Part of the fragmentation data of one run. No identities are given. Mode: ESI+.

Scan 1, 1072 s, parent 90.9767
46.9874 <0.99>; 65.0378 <1.00>; 65.0648 <0.04>

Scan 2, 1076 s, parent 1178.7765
158.9639 <0.19>; 226.9508 <0.54>; 430.9118 <0.23>; 634.8777 <0.26>; 702.8604 <0.31>; 770.8475 <0.57>; 838.8401 <0.40>; 906.8209 <0.92>; 974.8123 <0.78>; 1008.8074 <0.17>
1042.8009 <1.00>; 1076.7969 <0.32>; 1110.7853 <0.40>; 1178.7708 <0.15>

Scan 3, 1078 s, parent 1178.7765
226.9496 <0.35>; 498.9012 <0.27>; 566.8828 <0.31>; 702.8644 <0.33>; 770.8470 <0.68>; 838.8381 <0.54>; 906.8203 <1.00>; 974.8092 <0.67>; 1008.8015 <0.17>; 1042.7982 <0.92>
1076.7898 <0.25>; 1110.7838 <0.36>; 1144.7878 <0.19>; 1178.7714 <0.18>

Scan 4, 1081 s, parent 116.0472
42.0344 <1.00>; 43.0548 <0.73>; 70.2427 <0.08>

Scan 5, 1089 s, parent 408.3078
81.0185 <1.00>; 94.0246 <0.18>; 136.0726 <0.13>; 150.0892 <0.23>; 164.1068 <0.07>; 178.0530 <0.10>; 178.1193 <0.10>; 184.0688 <0.07>; 206.1473 <0.14>; 221.1747 <0.15>
250.1760 <0.47>; 266.1696 <0.17>; 271.0052 <0.07>; 408.3053 <0.13>

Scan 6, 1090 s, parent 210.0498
109.9406 <0.33>; 109.9633 <0.05>; 138.0272 <0.74>; 210.0478 <1.00>

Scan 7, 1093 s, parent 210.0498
118.9950 <0.12>; 210.0501 <1.00>

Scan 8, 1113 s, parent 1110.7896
226.9505 <0.29>; 362.9242 <0.10>; 430.9115 <0.64>; 498.9022 <0.11>; 566.8854 <0.35>; 634.8674 <0.14>; 702.8660 <0.57>; 770.8522 <0.34>; 838.8347 <1.00>; 872.8171 <0.12>
906.8205 <0.48>; 940.8167 <0.22>; 974.8076 <0.39>; 1042.7950 <0.12>

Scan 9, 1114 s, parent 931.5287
124.9360 <0.01>; 286.9928 <0.11>; 304.9958 <0.02>; 349.3770 <0.02>; 430.9017 <0.01>; 617.9658 <0.02>; 627.2757 <0.02>; 628.5293 <0.01>; 647.2459 <0.01>; 654.5560 <0.01>
702.8557 <0.01>; 770.8580 <0.01>; 931.5245 <1.00>

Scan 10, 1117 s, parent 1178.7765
226.9507 <0.22>; 498.8995 <0.26>; 566.8895 <0.19>; 634.8740 <0.24>; 702.8546 <0.30>; 770.8489 <0.70>; 838.8360 <0.58>; 906.8238 <1.00>; 974.8088 <0.46>; 1042.7965 <0.96>
1076.7910 <0.29>; 1077.3080 <0.15>; 1110.7899 <0.22>; 1178.7688 <0.19>

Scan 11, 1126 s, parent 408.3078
81.0180 <0.98>; 89.0600 <0.09>; 94.0257 <0.48>; 136.0724 <0.08>; 150.0861 <0.12>; 151.0951 <0.08>; 192.1352 <0.13>; 195.1193 <0.10>; 250.1769 <1.00>; 251.1808 <0.12>
266.1663 <0.19>; 278.2071 <0.09>; 342.2711 <0.09>; 349.1909 <0.08>

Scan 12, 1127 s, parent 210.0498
107.9368 <0.03>; 136.0728 <0.06>; 193.1270 <0.24>; 210.0500 <1.00>

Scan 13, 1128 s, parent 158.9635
46.9870 <0.05>; 73.0252 <0.05>; 90.9762 <1.00>; 115.0530 <0.17>

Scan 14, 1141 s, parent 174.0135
41.0384 <0.66>; 129.0981 <1.00>; 129.1215 <0.07>; 158.0806 <0.28>

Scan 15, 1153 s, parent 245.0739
71.0505 <0.40>; 114.0902 <0.24>; 114.1108 <0.02>; 177.0685 <0.38>; 177.1256 <0.01>; 245.0737 <1.00>

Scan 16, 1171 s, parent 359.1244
88.0738 <0.04>; 136.0813 <0.01>; 165.0866 <0.02>; 177.0889 <0.13>; 197.0709 <0.01>; 204.0583 <0.04>; 207.0956 <0.11>; 221.0861 <0.06>; 222.0734 <0.09>; 236.1208 <0.02>
280.1879 <0.02>; 290.9556 <0.01>; 341.1163 <0.09>; 359.1235 <1.00>

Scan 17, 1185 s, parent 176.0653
43.0189 <0.76>; 60.0822 <1.00>; 71.0482 <0.94>; 71.0855 <0.04>; 81.0323 <0.67>; 103.0171 <0.42>; 110.0833 <0.20>; 117.0531 <0.96>; 149.0750 <0.23>; 174.0519 <0.06>

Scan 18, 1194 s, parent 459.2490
45.0453 <1.00>; 101.0585 <0.13>; 119.0870 <0.18>; 139.0698 <0.13>; 177.0840 <0.03>; 186.1548 <0.07>; 221.0744 <0.06>; 237.1490 <0.12>; 249.0639 <0.09>; 250.0684 <0.11>
265.1015 <0.05>; 325.1561 <0.04>; 416.2086 <0.03>

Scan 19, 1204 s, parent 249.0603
58.0662 <0.26>; 79.0558 <0.08>; 118.9959 <0.34>; 124.0873 <0.13>; 145.1032 <0.04>; 249.0600 <1.00>

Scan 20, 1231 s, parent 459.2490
45.0457 <1.00>; 81.0317 <0.07>; 119.0845 <0.29>; 123.0376 <0.04>; 133.0836 <0.07>; 134.0870 <0.05>; 135.0778 <0.05>; 153.0508 <0.07>; 181.0779 <0.08>; 222.1237 <0.05>
241.2253 <0.10>; 249.0596 <0.14>; 311.1225 <0.05>; 441.7997 <0.08>

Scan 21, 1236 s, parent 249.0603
104.0398 <0.06>; 117.9868 <0.02>; 118.9955 <0.20>; 189.1121 <0.04>; 247.0977 <0.03>; 247.2340 <0.01>; 249.0604 <1.00>

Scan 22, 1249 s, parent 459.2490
45.0452 <1.00>; 119.0843 <0.55>; 135.0805 <0.05>; 165.0857 <0.06>; 195.0363 <0.05>; 235.1220 <0.08>; 247.1651 <0.13>; 249.0586 <0.04>; 269.1340 <0.08>; 281.1348 <0.09>
315.0972 <0.04>; 397.3245 <0.06>; 427.2581 <0.06>; 459.2451 <0.07>

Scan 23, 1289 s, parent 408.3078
45.0352 <0.38>; 81.0178 <1.00>; 94.0252 <0.34>; 133.0842 <0.34>; 137.0776 <0.16>; 180.0984 <0.39>; 195.1183 <0.38>; 206.1158 <0.20>; 221.1726 <0.22>; 250.1745 <0.52>
278.1658 <0.19>; 362.3021 <0.22>; 390.3031 <0.20>; 408.3119 <0.47>

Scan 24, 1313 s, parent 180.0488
41.0267 <0.89>; 41.0510 <0.05>; 43.0189 <1.00>; 60.0804 <0.06>; 83.0836 <0.31>; 98.0617 <0.29>; 152.1083 <0.30>

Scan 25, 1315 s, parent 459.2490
45.0452 <1.00>; 46.0472 <0.07>; 89.0597 <0.05>; 119.0840 <0.15>; 179.0664 <0.07>; 195.1257 <0.05>; 237.1041 <0.05>; 271.1090 <0.11>; 344.1638 <0.06>; 387.1216 <0.03>
393.1582 <0.06>

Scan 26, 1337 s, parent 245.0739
68.0551 <0.02>; 97.1020 <0.22>; 100.0734 <0.10>; 114.0517 <0.08>; 125.0290 <0.04>; 143.0299 <0.05>; 171.1486 <0.08>; 184.1199 <0.08>; 200.1268 <0.12>; 245.0759 <1.00>

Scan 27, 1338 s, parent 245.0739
70.0662 <0.13>; 125.0333 <0.23>; 185.1271 <0.07>; 217.0945 <0.04>; 245.0759 <1.00>

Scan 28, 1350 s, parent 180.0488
133.8673 <0.13>; 162.0898 <1.00>; 162.1329 <0.05>

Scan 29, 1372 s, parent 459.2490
45.0452 <1.00>; 83.0505 <0.06>; 90.0902 <0.12>; 90.9738 <0.06>; 99.0790 <0.06>; 116.0715 <0.11>; 119.0835 <0.21>; 120.9985 <0.04>; 124.0422 <0.05>; 135.0770 <0.06>
291.1072 <0.04>; 299.2184 <0.04>; 329.1566 <0.06>; 369.1862 <0.03>

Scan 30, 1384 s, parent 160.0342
116.1045 <1.00>; 116.1517 <0.05>; 120.0483 <0.74>; 124.1100 <0.70>; 131.0457 <0.61>; 160.0337 <0.84>

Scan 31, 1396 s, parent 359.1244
44.0510 <0.06>; 44.0732 <0.01>; 89.0584 <0.01>; 106.9630 <0.01>; 177.0898 <0.19>; 207.0976 <0.06>; 214.0455 <0.01>; 223.1251 <0.01>; 233.9807 <0.01>; 282.1430 <0.02>
283.1526 <0.02>; 341.1102 <0.02>; 359.1242 <1.00>

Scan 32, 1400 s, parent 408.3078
81.0184 <0.50>; 87.0429 <0.19>; 89.0568 <0.29>; 94.0268 <0.90>; 107.0724 <0.24>; 136.0736 <0.24>; 137.0769 <0.22>; 195.1217 <0.38>; 220.1696 <0.24>; 225.1129 <0.27>
250.1751 <1.00>; 266.1707 <0.33>; 288.0788 <0.20>; 408.3042 <0.55>

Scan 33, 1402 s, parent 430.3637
45.0457 <1.00>; 166.0912 <0.05>; 191.1036 <0.07>; 197.0790 <0.05>; 275.0700 <0.04>; 278.1305 <0.04>; 301.1180 <0.05>; 325.1152 <0.04>; 357.1561 <0.05>; 391.2423 <0.04>

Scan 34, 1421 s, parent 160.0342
43.0515 <0.11>; 88.0748 <0.18>; 126.1281 <0.10>; 160.0354 <1.00>

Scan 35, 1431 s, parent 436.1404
94.0780 <0.04>; 116.0673 <0.05>; 123.1172 <0.06>; 160.0337 <1.00>; 161.0330 <0.07>; 162.0491 <0.13>; 182.0805 <0.04>; 255.0560 <0.03>; 297.0778 <0.17>; 299.0930 <0.14>
436.1347 <0.05>

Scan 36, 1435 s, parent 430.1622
45.0454 <0.48>; 90.9760 <0.02>; 118.0832 <0.02>; 140.0671 <0.02>; 160.0328 <0.02>; 178.1148 <0.02>; 191.1055 <0.03>; 209.1540 <0.04>; 239.1202 <0.03>; 289.1588 <0.02>
292.1273 <0.02>; 315.9800 <0.03>; 359.2017 <0.02>; 430.1614 <1.00>

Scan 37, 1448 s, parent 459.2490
45.0453 <1.00>; 46.0488 <0.13>; 89.0613 <0.06>; 123.0400 <0.07>; 133.0858 <0.09>; 184.0941 <0.06>; 271.1052 <0.04>; 286.0628 <0.03>; 291.1246 <0.04>; 311.1452 <0.06>
441.3710 <0.04>

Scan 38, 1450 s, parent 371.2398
45.0338 <0.39>; 89.0581 <0.44>; 123.0381 <0.17>; 142.1260 <0.15>; 147.0724 <0.29>; 175.1043 <0.13>; 181.0037 <0.21>; 197.1122 <0.19>; 208.0951 <0.28>; 226.1704 <0.32>
264.2609 <0.13>; 297.1282 <0.22>; 341.1551 <0.32>; 371.2416 <1.00>

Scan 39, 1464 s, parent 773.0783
398.0312 <0.23>; 523.0477 <1.00>; 524.0542 <0.10>; 648.0605 <0.08>; 773.0740 <0.11>

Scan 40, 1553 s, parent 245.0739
125.0292 <0.18>; 129.0980 <0.16>; 143.0274 <0.30>; 210.0536 <0.37>; 228.0457 <0.65>; 245.0728 <1.00>

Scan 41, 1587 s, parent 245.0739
61.0832 <0.27>; 125.0152 <0.24>; 184.0895 <0.38>; 201.0967 <0.11>; 245.0737 <1.00>

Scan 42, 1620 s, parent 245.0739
72.0870 <0.67>; 184.0903 <1.00>; 228.1088 <0.64>; 228.1291 <0.23>

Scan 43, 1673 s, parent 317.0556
45.0454 <0.20>; 149.0957 <0.03>; 169.0531 <0.03>; 205.9516 <0.06>; 213.0407 <0.11>; 227.0552 <0.03>; 271.0498 <0.72>; 271.8522 <0.03>; 272.0503 <0.04>; 299.0413 <0.24>
317.0545 <1.00>

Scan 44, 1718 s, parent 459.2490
45.0450 <1.00>; 71.0841 <0.04>; 119.0854 <0.33>; 120.0840 <0.05>; 209.0806 <0.12>; 240.9705 <0.04>; 242.2450 <0.03>; 441.7999 <0.11>

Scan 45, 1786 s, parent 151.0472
45.0344 <1.00>; 71.0668 <0.39>; 81.0687 <0.70>; 81.0900 <0.07>; 131.8307 <0.43>

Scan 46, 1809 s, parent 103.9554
56.0515 <0.13>; 60.0824 <1.00>; 72.0800 <0.28>

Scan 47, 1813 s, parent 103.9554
45.0342 <0.86>; 60.0791 <1.00>; 72.0829 <0.12>; 77.0136 <0.53>

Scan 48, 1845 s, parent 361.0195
45.0441 <0.12>; 109.9655 <0.05>; 129.0174 <0.16>; 132.0044 <0.09>; 199.1101 <0.07>; 248.1560 <0.01>; 250.0888 <0.01>; 272.9958 <0.03>; 300.9264 <0.01>; 361.0177 <1.00>

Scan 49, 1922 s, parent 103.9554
45.0570 <0.32>; 58.0664 <0.34>; 59.0734 <1.00>; 60.0805 <0.64>

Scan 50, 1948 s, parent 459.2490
45.0454 <1.00>; 119.0836 <0.15>; 133.0881 <0.15>; 182.0494 <0.07>; 193.1540 <0.07>; 253.1425 <0.05>; 367.7932 <0.06>; 387.1106 <0.05>; 415.2159 <0.11>; 441.7921 <0.05>
442.7948 <0.08>

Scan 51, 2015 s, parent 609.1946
102.0625 <0.07>; 130.0479 <0.18>; 147.0753 <1.00>; 227.2088 <0.06>; 318.2331 <0.05>; 355.0695 <0.19>; 361.0171 <0.04>; 414.2949 <0.03>; 441.8994 <0.08>; 463.1235 <0.30>
464.1302 <0.07>; 541.3691 <0.04>; 565.5552 <0.10>; 566.5646 <0.05>

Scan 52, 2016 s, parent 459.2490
45.0454 <1.00>; 101.0712 <0.12>; 119.0841 <0.10>; 123.0775 <0.06>; 135.0799 <0.15>; 147.0783 <0.16>; 207.1765 <0.08>; 214.1414 <0.09>; 223.1109 <0.06>; 227.1023 <0.08>
281.1328 <0.10>; 387.1083 <0.04>; 397.2614 <0.04>; 401.2642 <0.05>

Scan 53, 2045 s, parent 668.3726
138.0661 <0.05>; 150.0961 <0.07>; 166.1131 <0.06>; 184.0728 <0.05>; 296.1367 <0.04>; 308.1709 <0.03>; 409.2178 <0.07>; 466.2327 <0.04>; 510.3140 <0.03>; 511.3068 <0.03>
561.2963 <0.03>; 579.3249 <0.13>; 585.2606 <0.04>; 668.3727 <1.00>

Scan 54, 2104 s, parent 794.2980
104.1065 <0.16>; 221.0183 <0.03>; 280.0924 <0.24>; 361.2072 <0.05>; 537.1947 <0.86>; 538.1939 <0.10>; 794.2968 <1.00>

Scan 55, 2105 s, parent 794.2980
104.1078 <0.20>; 221.0173 <0.05>; 280.0910 <0.26>; 361.2071 <0.05>; 537.1945 <0.91>; 538.1954 <0.06>; 794.2975 <1.00>

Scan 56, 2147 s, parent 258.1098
60.0816 <0.11>; 86.0966 <0.13>; 104.1071 <1.00>; 124.9987 <0.18>; 166.0612 <0.04>; 184.0731 <0.11>; 258.1100 <0.03>

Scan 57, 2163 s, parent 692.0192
73.0298 <0.06>; 153.0857 <0.08>; 259.0411 <0.06>; 303.0293 <0.14>; 347.0168 <0.62>; 560.0484 <0.16>; 586.0251 <0.23>; 604.0338 <0.19>; 630.0067 <0.07>; 631.0140 <0.15>
647.0179 <0.07>; 648.0244 <0.27>; 649.0212 <0.08>; 692.0176 <1.00>

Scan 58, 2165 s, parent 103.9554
45.0343 <1.00>; 60.0804 <0.66>

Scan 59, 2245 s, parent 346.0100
112.0992 <1.00>; 113.1061 <0.22>; 168.0334 <0.16>; 186.0061 <0.12>; 187.0521 <0.22>; 199.0152 <0.24>; 212.0234 <0.16>; 215.0453 <0.14>; 229.9965 <0.28>; 243.0055 <0.10>
258.0290 <0.79>; 259.0343 <0.14>; 302.0188 <0.17>; 303.0293 <0.15>

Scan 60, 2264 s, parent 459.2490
45.0451 <1.00>; 74.0970 <0.05>; 86.0971 <0.12>; 119.0832 <0.15>; 135.0824 <0.11>; 214.1431 <0.06>; 281.1369 <0.03>; 282.1992 <0.06>; 305.1288 <0.04>; 415.1888 <0.12>
441.7969 <0.11>

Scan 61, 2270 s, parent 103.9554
44.0496 <0.53>; 58.0665 <0.43>; 60.0811 <1.00>; 72.0802 <0.12>

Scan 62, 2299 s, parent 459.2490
45.0452 <1.00>; 46.0486 <0.14>; 64.9764 <0.06>; 119.0864 <0.30>; 130.1595 <0.06>; 135.0797 <0.05>; 139.1125 <0.04>; 147.0896 <0.04>; 170.1558 <0.05>; 255.1215 <0.09>
281.1373 <0.06>; 316.8408 <0.08>; 397.8096 <0.10>; 415.2153 <0.04>

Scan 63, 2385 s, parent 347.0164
113.1062 <0.78>; 143.0242 <0.17>; 155.0276 <0.17>; 169.0387 <0.14>; 171.0575 <0.33>; 187.0522 <0.58>; 195.0226 <0.22>; 197.0355 <0.33>; 215.0452 <0.18>; 241.0297 <0.26>
259.0375 <0.37>; 285.0162 <0.23>; 303.0226 <1.00>; 347.0176 <0.43>

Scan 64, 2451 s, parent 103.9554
45.0344 <0.48>; 58.0646 <1.00>; 58.0872 <0.04>; 77.0132 <0.18>

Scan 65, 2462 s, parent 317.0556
45.0458 <0.04>; 102.0906 <0.03>; 110.9376 <0.02>; 169.0552 <0.06>; 213.0452 <0.31>; 231.0502 <0.04>; 243.0534 <0.17>; 271.0492 <0.66>; 299.0421 <0.24>; 299.2759 <0.05>
317.0542 <1.00>

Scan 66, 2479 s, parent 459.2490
45.0448 <1.00>; 57.0682 <0.05>; 81.0720 <0.08>; 119.0865 <0.28>; 135.0783 <0.14>; 199.1791 <0.11>; 282.1359 <0.10>; 358.9457 <0.06>; 361.0198 <0.12>; 362.0263 <0.05>
376.8341 <0.12>; 387.1164 <0.05>; 441.8015 <0.13>

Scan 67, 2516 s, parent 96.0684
41.0393 <1.00>; 41.0612 <0.06>; 42.0357 <0.04>; 54.0348 <0.27>; 68.0509 <0.95>; 81.0460 <0.90>; 81.0876 <0.03>

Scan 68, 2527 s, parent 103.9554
44.0475 <0.16>; 45.0338 <0.33>; 60.0816 <1.00>; 72.0831 <0.04>

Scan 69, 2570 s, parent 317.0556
45.0432 <0.03>; 169.0565 <0.09>; 213.0457 <0.47>; 215.0444 <0.03>; 227.9609 <0.03>; 241.0374 <0.10>; 243.0553 <0.03>; 255.0563 <0.10>; 271.0504 <0.76>; 272.0506 <0.03>
281.0292 <0.04>; 281.1364 <0.05>; 299.0404 <0.29>; 317.0545 <1.00>

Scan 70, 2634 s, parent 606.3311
86.0957 <0.02>; 110.0701 <0.10>; 166.0599 <0.22>; 175.1182 <0.04>; 207.1597 <0.03>; 223.1531 <0.12>; 234.1221 <0.13>; 251.1481 <0.47>; 252.1521 <0.08>; 437.2304 <0.07>
549.7908 <0.20>; 550.2891 <0.12>; 550.7879 <0.04>; 606.3303 <1.00>

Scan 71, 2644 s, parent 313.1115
91.0553 <0.24>; 123.0508 <0.30>; 135.0483 <0.09>; 139.0740 <0.19>; 154.0587 <0.10>; 159.1101 <0.06>; 180.1094 <0.08>; 182.0431 <0.14>; 209.0999 <0.06>; 214.2108 <0.18>
254.8595 <0.08>; 255.1059 <0.14>; 295.1680 <0.09>; 313.1105 <1.00>

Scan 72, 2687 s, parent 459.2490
45.0452 <1.00>; 59.0504 <0.08>; 60.0559 <0.21>; 99.0446 <0.18>; 119.0870 <0.21>; 135.0792 <0.16>; 151.0746 <0.09>; 185.1586 <0.16>; 269.1694 <0.08>; 281.1353 <0.08>
341.9738 <0.05>; 415.2017 <0.06>

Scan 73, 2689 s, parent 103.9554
58.0649 <0.83>; 62.9288 <0.31>; 87.1027 <1.00>

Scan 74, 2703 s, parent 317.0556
69.0340 <0.04>; 112.0854 <0.07>; 160.0751 <0.03>; 169.0535 <0.12>; 182.8794 <0.11>; 190.0953 <0.11>; 213.0430 <0.12>; 227.0599 <0.05>; 238.1163 <0.08>; 243.0530 <0.04>
271.0228 <0.07>; 271.0503 <0.93>; 299.0490 <0.29>; 317.0538 <1.00>

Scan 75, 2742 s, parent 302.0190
44.0506 <0.25>; 112.0990 <1.00>; 140.0008 <0.24>; 140.9832 <0.39>; 156.9832 <0.24>; 158.9963 <0.32>; 168.0327 <0.36>; 171.0199 <0.29>; 187.0491 <0.23>; 199.0122 <0.33>
200.9754 <0.26>; 212.0271 <0.43>; 243.0034 <0.47>; 258.0272 <0.33>

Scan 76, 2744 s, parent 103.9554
43.0542 <0.62>; 45.0572 <0.49>; 60.0803 <1.00>; 60.1079 <0.04>; 60.7096 <0.09>

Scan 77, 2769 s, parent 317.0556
169.0520 <0.03>; 183.1706 <0.06>; 190.0921 <0.03>; 213.0415 <0.24>; 243.0585 <0.08>; 244.1066 <0.04>; 256.1837 <0.03>; 271.0480 <0.84>; 272.0554 <0.08>; 289.0580 <0.04>
299.0463 <0.19>; 317.0561 <1.00>

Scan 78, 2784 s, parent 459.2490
45.0453 <1.00>; 89.0572 <0.07>; 91.0530 <0.07>; 117.0578 <0.10>; 119.0848 <0.25>; 120.0894 <0.12>; 121.0502 <0.07>; 133.0872 <0.07>; 271.1761 <0.06>; 297.1295 <0.03>
369.0996 <0.05>; 415.2123 <0.04>

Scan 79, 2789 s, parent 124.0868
42.0343 <0.94>; 43.0290 <0.11>; 58.0660 <0.05>; 83.0607 <1.00>; 107.0581 <0.05>; 124.0844 <0.55>

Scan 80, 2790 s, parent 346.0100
112.1002 <0.72>; 113.1072 <0.58>; 127.0851 <0.24>; 140.0017 <0.36>; 141.0222 <0.28>; 168.0333 <0.34>; 169.0387 <0.21>; 187.0514 <0.40>; 212.0222 <0.58>; 214.0430 <0.28>
243.0064 <0.42>; 258.0292 <1.00>; 302.0171 <0.29>; 303.0244 <0.42>

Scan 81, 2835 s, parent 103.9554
60.0801 <1.00>; 72.0785 <0.13>; 75.9667 <0.27>; 77.0140 <0.47>

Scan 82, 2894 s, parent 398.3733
45.0335 <0.13>; 45.0448 <1.00>; 73.0254 <0.07>; 153.1229 <0.08>; 187.1003 <0.04>; 199.0681 <0.13>; 264.0852 <0.07>; 267.1239 <0.17>; 284.9780 <0.06>; 292.9871 <0.07>
311.3109 <0.03>; 336.9824 <0.07>; 355.2891 <0.06>; 363.2870 <0.10>

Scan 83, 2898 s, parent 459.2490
45.0450 <1.00>; 46.0487 <0.11>; 111.0776 <0.03>; 119.0834 <0.25>; 135.0797 <0.12>; 185.1518 <0.04>; 211.1661 <0.04>; 283.1222 <0.04>; 291.1599 <0.07>

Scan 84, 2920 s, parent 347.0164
45.0448 <0.29>; 113.1071 <1.00>; 171.0577 <0.13>; 187.0513 <0.25>; 195.0176 <0.14>; 197.0351 <0.28>; 200.9705 <0.17>; 215.0456 <0.20>; 241.0260 <0.15>; 259.0371 <0.26>
285.0122 <0.15>; 286.9922 <0.15>; 303.0245 <0.47>; 347.0117 <0.21>

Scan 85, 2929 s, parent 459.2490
45.0452 <1.00>; 119.0841 <0.34>; 133.0852 <0.11>; 134.0662 <0.05>; 269.1742 <0.03>; 282.1304 <0.04>; 367.7936 <0.04>; 387.1942 <0.04>; 415.8964 <0.04>; 441.7976 <0.07>

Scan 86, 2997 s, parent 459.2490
45.0453 <1.00>; 119.0846 <0.38>; 120.0876 <0.08>; 197.0768 <0.04>; 372.9285 <0.04>; 399.2589 <0.04>; 428.2122 <0.05>; 442.7972 <0.07>

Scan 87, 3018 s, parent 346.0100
70.0659 <0.30>; 98.9779 <0.21>; 112.1000 <1.00>; 168.0290 <0.15>; 169.0411 <0.17>; 171.0182 <0.23>; 186.0448 <0.17>; 187.0509 <0.22>; 197.0330 <0.16>; 199.0158 <0.65>
212.0207 <0.16>; 258.0299 <0.47>; 302.0272 <0.18>; 303.0231 <0.31>

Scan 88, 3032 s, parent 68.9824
42.0346 <1.00>; 42.0590 <0.04>; 42.2724 <0.06>

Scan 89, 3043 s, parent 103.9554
59.0692 <1.00>

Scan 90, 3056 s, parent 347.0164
112.0962 <0.55>; 113.1077 <0.51>; 153.0077 <0.41>; 169.0396 <0.28>; 178.0865 <0.38>; 197.0362 <0.37>; 215.0486 <0.78>; 241.0193 <0.26>; 257.0180 <0.38>; 258.0309 <0.48>
259.0346 <0.27>; 285.0141 <0.77>; 303.0286 <1.00>; 347.0118 <0.30>

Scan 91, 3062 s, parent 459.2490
45.0453 <1.00>; 46.0415 <0.07>; 119.0836 <0.18>; 127.0345 <0.04>; 129.1041 <0.03>; 191.1257 <0.08>; 221.1355 <0.03>; 367.2839 <0.05>; 416.2092 <0.04>

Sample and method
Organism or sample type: Homo sapiens
Instrument: 6545 Q-TOF LC/MS
Study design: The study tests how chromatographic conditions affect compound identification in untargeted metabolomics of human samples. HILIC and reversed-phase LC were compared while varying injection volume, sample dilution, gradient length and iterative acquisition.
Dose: 5 uL injection
Title: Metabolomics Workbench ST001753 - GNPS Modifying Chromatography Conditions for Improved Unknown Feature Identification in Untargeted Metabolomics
